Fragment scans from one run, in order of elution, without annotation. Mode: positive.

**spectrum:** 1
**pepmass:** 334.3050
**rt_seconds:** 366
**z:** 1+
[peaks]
#1 51.925=344
#2 56.051=453
#3 57.072=509
#4 58.067=651
#5 74.062=322
#6 88.078=2771
#7 102.974=424
#8 104.074=451
#9 113.063=543
#10 132.106=793
#11 242.254=3591
#12 253.128=480
#13 286.282=809
#14 334.305=9999

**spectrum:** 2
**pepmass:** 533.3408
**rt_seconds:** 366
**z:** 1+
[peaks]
#1 81.072=1136
#2 105.073=1013
#3 107.088=1417
#4 119.089=1466
#5 126.026=7260
#6 159.122=1555
#7 199.154=1409
#8 209.138=1899
#9 227.149=1251
#10 319.251=1863
#11 337.262=3242
#12 462.281=9999
#13 480.291=5932
#14 498.303=1791

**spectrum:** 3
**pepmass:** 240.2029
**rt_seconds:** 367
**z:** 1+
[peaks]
#1 55.056=1987
#2 67.056=3606
#3 69.072=1227
#4 79.057=1794
#5 81.072=6523
#6 83.088=1286
#7 93.073=2624
#8 95.088=9999
#9 107.089=1642
#10 109.104=2323
#11 121.105=2846
#12 187.153=1700
#13 223.176=2519
#14 240.202=1586

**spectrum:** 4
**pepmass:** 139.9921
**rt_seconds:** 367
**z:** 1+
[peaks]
#1 57.937=2600
#2 57.939=474
#3 58.067=1316
#4 70.067=857
#5 83.063=604
#6 116.975=9999

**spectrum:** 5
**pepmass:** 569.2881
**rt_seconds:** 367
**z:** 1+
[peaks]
#1 67.056=916
#2 70.031=843
#3 79.056=751
#4 88.042=9999
#5 91.057=1319
#6 93.073=1120
#7 95.088=1003
#8 105.073=1022
#9 131.089=632
#10 145.105=633
#11 157.106=711
#12 159.121=679
#13 480.236=1798
#14 569.287=2076

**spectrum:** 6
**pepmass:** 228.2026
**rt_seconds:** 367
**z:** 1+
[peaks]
#1 55.056=3620
#2 67.056=5136
#3 69.072=2656
#4 81.072=6616
#5 83.088=3496
#6 95.088=9999
#7 109.104=4665
#8 116.955=2159
#9 118.971=4253
#10 119.979=6293
#11 163.970=4658
#12 175.153=4868
#13 193.164=2766
#14 228.202=2073

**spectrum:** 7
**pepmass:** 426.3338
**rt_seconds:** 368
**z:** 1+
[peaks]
#1 81.072=875
#2 93.073=973
#3 95.088=865
#4 105.073=1435
#5 107.089=1687
#6 119.089=1534
#7 133.105=1307
#8 145.105=1207
#9 147.121=1721
#10 159.121=1095
#11 161.137=1024
#12 247.176=815
#13 355.273=5908
#14 373.284=9999

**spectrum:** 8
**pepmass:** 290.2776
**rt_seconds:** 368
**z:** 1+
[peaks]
#1 56.051=1167
#2 57.072=851
#3 58.067=542
#4 60.046=1053
#5 74.062=1052
#6 88.078=2131
#7 118.090=763
#8 122.085=804
#9 169.091=602
#10 178.112=471
#11 242.255=3237
#12 263.037=385
#13 283.353=442
#14 290.277=9999

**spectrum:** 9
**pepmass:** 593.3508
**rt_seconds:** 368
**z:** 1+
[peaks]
#1 120.084=449
#2 124.079=1733
#3 138.095=582
#4 180.107=9999
#5 303.179=4570
#6 343.175=1053
#7 344.182=1022
#8 468.260=1048
#9 593.343=702

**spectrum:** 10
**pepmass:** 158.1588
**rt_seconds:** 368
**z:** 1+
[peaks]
#1 57.072=2120
#2 102.094=4738
#3 158.158=9999

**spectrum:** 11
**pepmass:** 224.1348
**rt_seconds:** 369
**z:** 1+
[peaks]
#1 58.067=1361
#2 60.083=859
#3 79.056=2481
#4 91.057=1914
#5 93.073=7597
#6 95.052=513
#7 105.048=440
#8 113.967=1177
#9 119.053=856
#10 121.068=2656
#11 141.963=500
#12 159.974=578
#13 165.059=4248
#14 224.135=9999

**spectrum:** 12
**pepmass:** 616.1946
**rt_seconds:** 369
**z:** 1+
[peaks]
#1 79.089=317
#2 102.012=365
#3 126.026=445
#4 130.152=332
#5 183.028=345
#6 225.169=388
#7 337.264=422
#8 463.288=608
#9 482.298=549
#10 497.158=612
#11 498.165=1778
#12 538.518=485
#13 557.180=2981
#14 616.193=9999

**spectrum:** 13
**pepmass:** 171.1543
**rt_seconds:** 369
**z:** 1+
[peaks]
#1 55.056=2307
#2 72.046=9735
#3 83.088=3039
#4 89.073=9154
#5 148.982=590
#6 171.154=9999

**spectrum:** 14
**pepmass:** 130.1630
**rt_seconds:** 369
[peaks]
#1 57.072=805
#2 74.026=787
#3 74.099=948
#4 78.001=372
#5 84.047=289
#6 84.083=376
#7 87.006=1711
#8 88.115=5014
#9 113.967=505
#10 130.163=9999

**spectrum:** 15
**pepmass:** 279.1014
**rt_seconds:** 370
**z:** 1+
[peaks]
#1 57.072=297
#2 67.056=459
#3 81.072=450
#4 95.088=325
#5 97.870=206
#6 103.033=218
#7 149.028=4638
#8 156.015=244
#9 173.056=712
#10 201.052=2932
#11 204.051=415
#12 219.063=3816
#13 279.101=9999

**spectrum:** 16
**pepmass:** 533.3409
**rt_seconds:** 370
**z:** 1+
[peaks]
#1 95.088=1200
#2 105.073=1410
#3 107.088=1369
#4 119.089=1220
#5 126.026=5952
#6 159.122=1537
#7 185.138=1496
#8 199.154=1452
#9 209.138=1442
#10 227.149=1573
#11 337.261=2676
#12 462.281=9999
#13 480.291=5995
#14 498.303=1564

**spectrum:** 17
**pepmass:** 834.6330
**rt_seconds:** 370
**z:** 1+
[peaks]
#1 81.072=561
#2 95.088=567
#3 105.073=576
#4 107.089=896
#5 119.089=1032
#6 145.105=763
#7 147.121=857
#8 159.121=720
#9 161.137=622
#10 213.170=874
#11 355.273=4462
#12 373.284=9999
#13 391.294=875
#14 426.335=1256

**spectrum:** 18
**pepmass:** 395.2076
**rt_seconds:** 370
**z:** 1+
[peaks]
#1 107.052=4248
#2 134.063=729
#3 152.075=836
#4 174.096=674
#5 188.113=439
#6 201.143=457
#7 229.140=4951
#8 271.126=514
#9 271.153=635
#10 272.135=498
#11 273.131=933
#12 288.155=836
#13 289.162=9999
#14 395.206=8617

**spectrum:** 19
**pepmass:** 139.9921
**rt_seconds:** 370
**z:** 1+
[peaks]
#1 57.937=2873
#2 58.067=1737
#3 70.067=641
#4 97.068=591
#5 116.975=9999
#6 120.991=606

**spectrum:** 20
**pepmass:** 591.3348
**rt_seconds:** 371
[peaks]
#1 67.056=570
#2 81.072=510
#3 122.063=894
#4 124.079=992
#5 136.079=2380
#6 164.075=1997
#7 180.107=5810
#8 211.129=564
#9 225.144=792
#10 301.162=1466
#11 303.178=1373
#12 343.175=9999
#13 425.936=511
#14 591.335=4021

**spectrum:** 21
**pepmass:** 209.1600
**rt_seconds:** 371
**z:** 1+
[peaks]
#1 55.056=232
#2 57.072=2401
#3 68.999=269
#4 69.072=321
#5 83.052=324
#6 83.088=295
#7 107.089=274
#8 111.048=195
#9 111.083=337
#10 125.100=579
#11 135.084=329
#12 153.096=1241
#13 181.165=236
#14 209.160=9999

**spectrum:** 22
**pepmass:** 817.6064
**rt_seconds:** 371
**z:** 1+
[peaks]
#1 81.072=920
#2 95.088=843
#3 105.073=915
#4 107.088=1313
#5 119.089=1219
#6 133.105=1189
#7 145.105=1578
#8 147.121=952
#9 159.121=1197
#10 185.137=894
#11 199.154=940
#12 213.170=1249
#13 355.273=9545
#14 373.284=9999

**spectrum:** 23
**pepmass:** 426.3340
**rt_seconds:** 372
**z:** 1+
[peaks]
#1 81.072=880
#2 93.073=866
#3 95.088=1035
#4 105.073=1130
#5 107.089=1278
#6 119.089=1344
#7 133.105=1020
#8 145.105=1272
#9 147.121=1071
#10 159.121=1177
#11 199.154=799
#12 213.170=1097
#13 355.273=9999
#14 373.284=7031

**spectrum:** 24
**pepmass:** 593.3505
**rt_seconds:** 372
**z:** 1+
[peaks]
#1 120.084=453
#2 124.079=2231
#3 136.080=476
#4 138.095=605
#5 164.075=527
#6 180.107=9999
#7 303.179=5112
#8 343.174=672
#9 344.181=714
#10 468.263=839

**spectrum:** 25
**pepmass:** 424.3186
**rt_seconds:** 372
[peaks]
#1 105.073=463
#2 107.052=493
#3 107.089=577
#4 145.105=681
#5 157.105=450
#6 159.122=754
#7 171.122=478
#8 211.153=595
#9 225.169=442
#10 307.245=442
#11 335.245=1133
#12 353.257=3452
#13 371.268=9999
#14 424.319=1256

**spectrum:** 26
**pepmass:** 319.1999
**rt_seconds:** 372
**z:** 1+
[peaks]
#1 55.056=760
#2 93.072=682
#3 107.089=680
#4 109.104=774
#5 121.105=598
#6 137.100=1133
#7 149.100=1462
#8 165.096=9999
#9 177.097=1177
#10 189.096=998
#11 203.113=2435
#12 283.177=1963
#13 301.189=3054
#14 319.199=1628

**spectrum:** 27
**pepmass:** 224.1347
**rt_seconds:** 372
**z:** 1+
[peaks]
#1 58.067=1435
#2 60.083=799
#3 79.057=2282
#4 91.057=1880
#5 93.073=6718
#6 95.052=453
#7 105.048=405
#8 113.967=706
#9 119.053=986
#10 121.068=2362
#11 141.963=446
#12 159.974=712
#13 165.059=4248
#14 224.134=9999

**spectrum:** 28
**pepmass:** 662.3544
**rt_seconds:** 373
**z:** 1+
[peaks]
#1 81.072=834
#2 91.057=985
#3 93.073=784
#4 105.073=911
#5 108.014=747
#6 119.053=1321
#7 126.026=9999
#8 147.048=5317
#9 159.122=867
#10 319.251=748
#11 337.262=1289
#12 355.274=818
#13 462.281=2876
#14 480.291=3178

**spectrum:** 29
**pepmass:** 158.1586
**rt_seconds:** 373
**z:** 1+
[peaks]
#1 55.936=400
#2 56.051=449
#3 57.072=1670
#4 69.072=238
#5 70.067=292
#6 86.099=431
#7 102.094=4494
#8 112.115=1125
#9 158.159=9999

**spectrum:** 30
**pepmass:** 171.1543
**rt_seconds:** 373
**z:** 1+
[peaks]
#1 55.056=1744
#2 72.046=9999
#3 83.088=2741
#4 89.074=9169
#5 111.083=536
#6 171.154=9584

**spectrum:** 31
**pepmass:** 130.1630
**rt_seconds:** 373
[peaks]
#1 57.072=758
#2 74.026=884
#3 74.098=1009
#4 84.083=372
#5 86.099=189
#6 87.007=1544
#7 88.115=4648
#8 113.967=287
#9 130.163=9999

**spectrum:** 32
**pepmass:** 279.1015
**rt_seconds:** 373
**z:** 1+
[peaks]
#1 67.056=297
#2 77.041=266
#3 81.072=397
#4 95.089=232
#5 107.089=204
#6 108.048=300
#7 124.091=446
#8 149.028=4406
#9 156.015=251
#10 173.056=583
#11 201.052=3325
#12 204.049=231
#13 219.063=3498
#14 279.101=9999

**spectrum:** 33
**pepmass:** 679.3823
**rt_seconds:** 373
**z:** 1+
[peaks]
#1 93.072=762
#2 95.088=1005
#3 105.073=973
#4 108.015=1164
#5 119.053=1116
#6 126.026=9999
#7 133.105=795
#8 147.048=5654
#9 161.137=803
#10 199.153=867
#11 319.253=870
#12 337.262=1258
#13 462.280=4162
#14 480.292=7260

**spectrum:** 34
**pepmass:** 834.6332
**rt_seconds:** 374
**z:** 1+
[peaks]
#1 95.088=679
#2 105.073=699
#3 107.089=953
#4 119.089=726
#5 133.105=751
#6 145.105=896
#7 147.121=738
#8 159.121=887
#9 213.170=954
#10 337.262=671
#11 355.273=9999
#12 373.284=9350
#13 391.295=932
#14 426.333=3386

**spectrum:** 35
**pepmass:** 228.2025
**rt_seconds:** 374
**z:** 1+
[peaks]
#1 55.056=3049
#2 67.056=4809
#3 81.072=4990
#4 83.088=2997
#5 95.088=9999
#6 97.104=2872
#7 109.104=3972
#8 116.955=4710
#9 117.963=2009
#10 118.971=6965
#11 119.979=9901
#12 163.970=5833
#13 175.153=4704
#14 193.164=1915

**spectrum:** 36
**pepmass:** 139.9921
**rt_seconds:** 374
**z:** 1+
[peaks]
#1 57.937=2671
#2 58.067=1948
#3 70.067=777
#4 83.063=671
#5 105.078=588
#6 116.975=9999

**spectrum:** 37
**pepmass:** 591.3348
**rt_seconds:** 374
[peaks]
#1 130.981=517
#2 136.080=1553
#3 164.075=2246
#4 180.107=1883
#5 193.099=541
#6 211.130=588
#7 225.145=931
#8 239.159=499
#9 343.175=9999
#10 440.527=567
#11 456.832=554
#12 495.961=525
#13 496.832=630
#14 591.334=3803

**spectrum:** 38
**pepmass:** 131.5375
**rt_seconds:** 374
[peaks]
#1 69.072=504
#2 79.001=469
#3 86.099=9999
#4 88.007=6352
#5 97.012=2883
#6 115.968=1110

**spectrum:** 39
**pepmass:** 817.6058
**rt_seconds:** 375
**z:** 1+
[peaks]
#1 81.072=648
#2 93.073=776
#3 95.088=861
#4 105.073=867
#5 107.089=976
#6 119.089=837
#7 133.105=889
#8 145.105=1116
#9 147.121=877
#10 159.121=986
#11 199.154=739
#12 213.170=930
#13 355.273=9999
#14 373.284=7680

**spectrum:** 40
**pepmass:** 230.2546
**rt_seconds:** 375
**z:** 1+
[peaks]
#1 57.072=1897
#2 58.067=7211
#3 62.062=928
#4 212.243=389
#5 213.155=336
#6 230.254=9999

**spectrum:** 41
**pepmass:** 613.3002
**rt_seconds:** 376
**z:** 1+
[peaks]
#1 107.089=1384
#2 126.026=8085
#3 145.106=1237
#4 159.121=1334
#5 199.154=1294
#6 208.070=1627
#7 209.139=2605
#8 227.150=2014
#9 319.252=1767
#10 337.262=3647
#11 462.280=9999
#12 480.291=6362
#13 498.303=4790
#14 516.313=2035

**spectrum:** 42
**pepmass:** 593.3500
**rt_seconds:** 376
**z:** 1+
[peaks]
#1 120.084=540
#2 124.079=1632
#3 138.095=847
#4 164.076=659
#5 180.107=9999
#6 303.179=4272
#7 343.174=881
#8 344.182=1255
#9 468.258=479
#10 593.344=578

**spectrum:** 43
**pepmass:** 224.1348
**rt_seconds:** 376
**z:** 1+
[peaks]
#1 58.067=1374
#2 60.083=923
#3 79.057=2639
#4 91.057=1770
#5 93.073=6991
#6 95.052=545
#7 97.972=366
#8 113.967=1067
#9 119.053=1045
#10 121.068=2088
#11 141.963=403
#12 159.974=649
#13 165.060=3838
#14 224.135=9999

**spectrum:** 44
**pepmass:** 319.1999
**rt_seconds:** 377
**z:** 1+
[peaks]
#1 55.056=707
#2 69.072=781
#3 107.089=817
#4 109.105=705
#5 119.089=1015
#6 137.100=950
#7 149.101=1493
#8 165.096=9999
#9 177.097=960
#10 189.096=1515
#11 203.112=3613
#12 283.177=2666
#13 301.188=2903
#14 319.199=882

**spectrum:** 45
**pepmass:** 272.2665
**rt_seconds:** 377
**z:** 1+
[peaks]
#1 55.056=1209
#2 56.051=970
#3 57.072=688
#4 67.056=991
#5 69.072=754
#6 79.056=574
#7 81.072=750
#8 82.068=539
#9 83.088=550
#10 93.072=419
#11 95.088=817
#12 111.047=438
#13 224.244=1109
#14 254.255=9999

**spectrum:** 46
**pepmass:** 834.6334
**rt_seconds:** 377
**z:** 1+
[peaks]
#1 107.089=670
#2 119.089=649
#3 131.089=720
#4 145.105=747
#5 147.121=665
#6 159.121=900
#7 199.154=710
#8 213.170=828
#9 227.186=672
#10 337.261=627
#11 355.273=9999
#12 373.284=7714
#13 391.294=765
#14 426.333=3420

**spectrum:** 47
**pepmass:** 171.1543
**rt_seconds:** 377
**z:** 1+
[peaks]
#1 55.056=2319
#2 72.047=9999
#3 83.088=2888
#4 89.074=8061
#5 100.115=424
#6 171.154=9696

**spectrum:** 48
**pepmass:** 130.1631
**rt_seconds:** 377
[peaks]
#1 57.072=1045
#2 74.026=733
#3 74.099=1130
#4 78.001=428
#5 84.083=352
#6 87.007=2086
#7 88.115=4458
#8 113.967=382
#9 130.163=9999

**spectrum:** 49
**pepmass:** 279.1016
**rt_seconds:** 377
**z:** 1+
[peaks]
#1 57.072=240
#2 67.056=986
#3 81.072=842
#4 91.057=247
#5 95.088=832
#6 97.973=216
#7 109.104=207
#8 121.032=293
#9 124.091=381
#10 149.028=4716
#11 173.057=627
#12 201.052=3020
#13 219.063=3759
#14 279.101=9999

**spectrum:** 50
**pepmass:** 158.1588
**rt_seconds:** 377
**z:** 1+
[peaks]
#1 55.936=677
#2 56.051=951
#3 57.072=1487
#4 69.072=647
#5 86.099=902
#6 95.088=399
#7 102.058=406
#8 102.094=4965
#9 112.116=1830
#10 117.963=415
#11 128.955=562
#12 135.949=429
#13 158.159=9999

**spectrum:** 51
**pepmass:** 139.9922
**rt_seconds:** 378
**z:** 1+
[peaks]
#1 57.937=2553
#2 58.067=2107
#3 70.067=657
#4 116.975=9999

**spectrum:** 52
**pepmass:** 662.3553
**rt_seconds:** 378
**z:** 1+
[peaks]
#1 81.072=717
#2 93.073=859
#3 105.073=1074
#4 107.089=1130
#5 119.052=1254
#6 126.026=9999
#7 147.048=5380
#8 147.121=705
#9 159.121=1603
#10 319.250=778
#11 337.262=1708
#12 355.272=788
#13 462.279=2334
#14 480.291=2429

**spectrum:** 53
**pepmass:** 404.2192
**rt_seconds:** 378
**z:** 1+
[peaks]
#1 69.036=1378
#2 83.051=449
#3 85.031=448
#4 91.057=402
#5 93.073=1821
#6 105.073=9999
#7 121.068=3640
#8 129.059=606
#9 147.069=521
#10 351.262=562

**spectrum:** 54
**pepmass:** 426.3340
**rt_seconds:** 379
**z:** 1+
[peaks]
#1 81.072=690
#2 93.073=787
#3 95.088=764
#4 105.073=942
#5 107.089=1081
#6 119.089=890
#7 133.105=835
#8 145.105=1206
#9 147.121=967
#10 199.153=1219
#11 213.169=799
#12 337.263=829
#13 355.273=9999
#14 373.285=5331

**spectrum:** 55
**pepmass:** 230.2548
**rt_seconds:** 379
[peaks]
#1 57.072=9408
#2 58.067=7167
#3 62.062=665
#4 71.088=397
#5 99.084=594
#6 141.095=1366
#7 195.144=539
#8 212.244=675
#9 213.155=2142
#10 230.254=9999

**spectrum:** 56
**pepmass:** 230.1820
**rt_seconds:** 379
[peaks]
#1 57.072=9999
#2 58.067=6352
#3 62.062=986
#4 99.083=752
#5 121.977=596
#6 141.095=1854
#7 195.143=461
#8 213.155=2700

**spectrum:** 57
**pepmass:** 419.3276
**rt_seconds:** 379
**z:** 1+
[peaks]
#1 57.072=5820
#2 71.088=9999
#3 85.104=5239
#4 127.152=1488
#5 134.155=550
#6 149.028=9042
#7 288.690=562
#8 381.073=628

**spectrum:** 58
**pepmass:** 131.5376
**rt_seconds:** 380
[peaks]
#1 69.072=476
#2 79.001=456
#3 86.099=9999
#4 88.007=6083
#5 97.012=2668
#6 115.967=906
#7 116.976=453

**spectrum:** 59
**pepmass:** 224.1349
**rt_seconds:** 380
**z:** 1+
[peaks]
#1 58.067=1160
#2 60.083=925
#3 79.057=2142
#4 91.057=1554
#5 93.073=6337
#6 113.967=1255
#7 119.053=799
#8 121.068=2079
#9 141.963=684
#10 155.979=421
#11 159.974=787
#12 165.059=3154
#13 200.978=470
#14 224.135=9999

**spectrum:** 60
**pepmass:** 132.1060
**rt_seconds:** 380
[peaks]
#1 69.072=463
#2 86.099=9999
#3 88.007=4536
#4 89.005=2676
#5 97.012=2123
#6 98.010=1200
#7 115.967=771
#8 117.963=449

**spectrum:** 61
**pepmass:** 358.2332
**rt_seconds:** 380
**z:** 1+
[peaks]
#1 57.072=9999
#2 95.052=951
#3 107.089=925
#4 109.068=910
#5 119.089=1362
#6 121.105=977
#7 133.105=922
#8 193.128=1124
#9 221.123=1084
#10 239.135=2798
#11 249.194=1011
#12 267.202=2025
#13 277.187=2165
#14 295.200=4404

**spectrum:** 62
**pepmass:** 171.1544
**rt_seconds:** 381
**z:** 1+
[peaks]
#1 55.056=2164
#2 72.047=9999
#3 83.088=3410
#4 89.073=8769
#5 171.154=8114

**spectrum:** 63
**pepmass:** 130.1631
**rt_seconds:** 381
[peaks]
#1 57.072=842
#2 74.026=713
#3 74.098=1145
#4 78.001=349
#5 84.083=288
#6 87.007=1412
#7 88.115=5190
#8 113.967=449
#9 130.163=9999

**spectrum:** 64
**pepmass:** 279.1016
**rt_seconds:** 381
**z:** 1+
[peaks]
#1 57.072=262
#2 67.056=410
#3 81.072=1019
#4 92.052=263
#5 95.088=583
#6 108.048=279
#7 121.032=301
#8 149.028=3872
#9 153.878=265
#10 173.056=487
#11 201.052=2878
#12 204.049=491
#13 219.063=3549
#14 279.101=9999

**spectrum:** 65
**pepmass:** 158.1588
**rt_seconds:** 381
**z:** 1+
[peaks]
#1 55.936=480
#2 56.051=1423
#3 57.072=1810
#4 69.072=830
#5 70.067=586
#6 86.099=1537
#7 90.950=479
#8 95.088=681
#9 102.058=990
#10 102.094=5468
#11 112.116=2676
#12 128.955=523
#13 158.159=9999

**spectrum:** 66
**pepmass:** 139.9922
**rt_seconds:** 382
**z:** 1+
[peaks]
#1 57.937=2888
#2 58.067=2033
#3 70.067=801
#4 78.951=668
#5 83.063=1083
#6 106.067=554
#7 116.975=9999
#8 126.970=577

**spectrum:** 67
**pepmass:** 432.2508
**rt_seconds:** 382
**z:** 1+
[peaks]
#1 69.035=824
#2 93.073=1115
#3 105.073=9999
#4 121.068=2666
#5 387.190=602

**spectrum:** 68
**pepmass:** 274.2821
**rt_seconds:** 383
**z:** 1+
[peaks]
#1 55.056=824
#2 57.072=917
#3 60.046=7475
#4 67.056=1837
#5 69.072=1102
#6 70.067=1005
#7 81.072=1457
#8 95.088=997
#9 117.849=831
#10 256.272=5834
#11 274.282=9999

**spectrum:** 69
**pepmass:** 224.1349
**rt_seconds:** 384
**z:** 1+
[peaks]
#1 58.067=1251
#2 60.083=771
#3 79.057=1958
#4 91.057=1621
#5 93.073=6811
#6 105.048=360
#7 113.967=1148
#8 119.052=784
#9 121.068=2438
#10 141.963=718
#11 155.979=516
#12 159.974=727
#13 165.060=4016
#14 224.134=9999

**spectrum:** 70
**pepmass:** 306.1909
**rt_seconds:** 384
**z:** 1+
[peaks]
#1 95.088=607
#2 107.052=402
#3 122.076=502
#4 123.084=980
#5 126.108=942
#6 150.072=1460
#7 151.080=9999
#8 162.072=1059
#9 164.088=401
#10 178.068=487
#11 191.113=1202
#12 270.169=740
#13 288.180=1294
#14 306.191=5283

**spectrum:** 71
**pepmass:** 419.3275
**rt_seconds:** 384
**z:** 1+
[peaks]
#1 57.072=4892
#2 71.088=9999
#3 85.104=4672
#4 127.152=831
#5 149.028=7314
#6 242.057=551

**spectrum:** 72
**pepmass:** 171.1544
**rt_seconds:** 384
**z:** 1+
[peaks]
#1 55.056=2154
#2 72.046=9535
#3 83.088=3137
#4 89.073=8193
#5 171.154=9999

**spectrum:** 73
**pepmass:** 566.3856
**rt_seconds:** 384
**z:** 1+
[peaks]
#1 81.072=893
#2 95.088=1211
#3 105.073=1008
#4 109.104=1046
#5 119.089=790
#6 121.105=794
#7 133.105=1015
#8 145.105=1199
#9 159.122=961
#10 239.186=746
#11 245.160=793
#12 254.209=793
#13 355.273=9999
#14 373.286=2484

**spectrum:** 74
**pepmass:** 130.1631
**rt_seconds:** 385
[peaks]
#1 57.072=856
#2 74.026=798
#3 74.099=1299
#4 78.001=721
#5 84.083=411
#6 85.067=207
#7 86.099=235
#8 87.007=2939
#9 88.115=4858
#10 96.012=235
#11 113.967=583
#12 130.163=9999

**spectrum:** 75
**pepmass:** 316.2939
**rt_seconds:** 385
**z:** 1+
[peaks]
#1 55.056=561
#2 56.051=685
#3 60.046=9999
#4 67.056=674
#5 69.072=821
#6 81.072=1098
#7 93.073=875
#8 95.088=1288
#9 130.140=593
#10 280.271=1092
#11 298.284=1345
#12 316.293=5825

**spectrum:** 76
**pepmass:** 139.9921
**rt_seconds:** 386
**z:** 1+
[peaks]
#1 57.937=1830
#2 58.067=1421
#3 83.063=649
#4 116.975=9999
#5 121.048=443
#6 129.148=431

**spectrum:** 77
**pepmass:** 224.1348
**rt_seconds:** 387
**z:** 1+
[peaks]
#1 58.067=1406
#2 60.083=813
#3 79.056=2394
#4 91.057=1900
#5 93.073=7153
#6 113.967=1363
#7 119.053=820
#8 121.068=2289
#9 131.978=476
#10 141.963=721
#11 159.974=1080
#12 165.059=4021
#13 200.979=546
#14 224.134=9999

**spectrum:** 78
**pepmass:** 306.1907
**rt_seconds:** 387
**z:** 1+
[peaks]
#1 67.056=433
#2 95.088=446
#3 105.073=446
#4 122.076=492
#5 123.084=736
#6 126.108=739
#7 150.072=1359
#8 151.080=9999
#9 162.072=1376
#10 189.096=430
#11 191.112=1354
#12 270.168=456
#13 288.179=911
#14 306.191=5576

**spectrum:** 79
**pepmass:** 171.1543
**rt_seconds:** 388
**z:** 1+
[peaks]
#1 55.056=1933
#2 72.046=9999
#3 83.088=2531
#4 89.073=9130
#5 111.084=427
#6 171.154=7841

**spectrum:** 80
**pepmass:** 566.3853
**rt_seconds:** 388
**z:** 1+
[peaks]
#1 81.072=1175
#2 95.088=956
#3 105.073=851
#4 107.089=893
#5 119.089=1043
#6 131.089=681
#7 133.105=1177
#8 145.105=1384
#9 147.121=865
#10 157.106=730
#11 159.121=994
#12 213.170=841
#13 355.273=9999
#14 373.284=2610

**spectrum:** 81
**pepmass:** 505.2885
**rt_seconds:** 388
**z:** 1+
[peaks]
#1 67.056=3520
#2 76.024=8954
#3 79.056=4074
#4 81.072=2417
#5 91.057=5458
#6 93.073=3337
#7 105.073=3427
#8 116.020=5331
#9 117.073=3469
#10 119.089=2453
#11 131.089=3017
#12 145.105=2419
#13 162.027=9433
#14 179.054=9999

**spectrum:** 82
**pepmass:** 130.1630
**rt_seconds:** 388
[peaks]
#1 57.072=897
#2 74.026=588
#3 74.099=1031
#4 78.001=389
#5 84.083=307
#6 87.007=2307
#7 88.115=4675
#8 113.967=489
#9 130.163=9999

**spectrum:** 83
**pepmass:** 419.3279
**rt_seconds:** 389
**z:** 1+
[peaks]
#1 57.072=6493
#2 60.021=525
#3 71.088=9999
#4 80.056=536
#5 85.104=4399
#6 89.086=581
#7 100.884=740
#8 117.887=652
#9 127.152=715
#10 149.028=9306
#11 216.134=726
#12 315.322=620
#13 376.273=629

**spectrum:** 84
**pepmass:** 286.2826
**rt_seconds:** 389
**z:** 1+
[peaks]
#1 55.056=1525
#2 56.051=1082
#3 57.072=465
#4 67.056=924
#5 69.072=723
#6 81.072=749
#7 83.088=487
#8 93.072=515
#9 95.088=654
#10 238.260=906
#11 250.260=816
#12 268.271=9999

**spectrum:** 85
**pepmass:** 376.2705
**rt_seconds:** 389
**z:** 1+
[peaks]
#1 57.072=4270
#2 93.073=224
#3 99.077=218
#4 125.074=486
#5 126.059=380
#6 209.135=1529
#7 218.134=271
#8 219.118=252
#9 254.745=242
#10 275.184=415
#11 292.210=686
#12 293.194=705
#13 302.195=1221
#14 376.270=9999

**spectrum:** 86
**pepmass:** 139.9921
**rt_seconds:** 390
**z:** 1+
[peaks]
#1 57.937=3015
#2 58.067=2363
#3 100.939=408
#4 116.975=9999

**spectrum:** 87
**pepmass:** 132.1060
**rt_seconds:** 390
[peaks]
#1 69.072=479
#2 86.099=9999
#3 88.007=5458
#4 89.004=2768
#5 97.012=2353
#6 98.010=1100
#7 115.967=773
#8 117.963=448

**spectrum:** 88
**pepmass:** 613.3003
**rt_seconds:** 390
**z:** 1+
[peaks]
#1 126.026=6547
#2 145.105=1323
#3 157.106=1343
#4 199.154=1395
#5 208.070=1356
#6 209.139=2473
#7 213.170=1227
#8 227.150=1356
#9 319.252=2203
#10 337.261=2483
#11 462.280=9999
#12 480.292=5209
#13 498.303=3808
#14 516.315=1429

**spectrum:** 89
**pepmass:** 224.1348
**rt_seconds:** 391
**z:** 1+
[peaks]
#1 58.067=1557
#2 60.083=801
#3 79.057=2276
#4 91.057=1787
#5 93.073=7089
#6 95.052=499
#7 113.967=1622
#8 119.053=710
#9 121.068=2488
#10 131.978=481
#11 141.963=865
#12 159.974=823
#13 165.059=4182
#14 224.134=9999

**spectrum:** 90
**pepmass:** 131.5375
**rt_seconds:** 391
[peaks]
#1 69.072=587
#2 86.099=9999
#3 88.007=6083
#4 97.012=2900
#5 115.967=828

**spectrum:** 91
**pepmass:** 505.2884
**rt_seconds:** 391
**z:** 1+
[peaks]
#1 67.056=3464
#2 76.024=9999
#3 79.056=2949
#4 81.072=2531
#5 91.057=5004
#6 93.073=2580
#7 105.073=3098
#8 116.020=4074
#9 117.073=3601
#10 119.089=2805
#11 131.089=3017
#12 144.016=3271
#13 162.026=8857
#14 179.054=8642

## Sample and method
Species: Mus musculus
Instrument: Q Exactive
Study: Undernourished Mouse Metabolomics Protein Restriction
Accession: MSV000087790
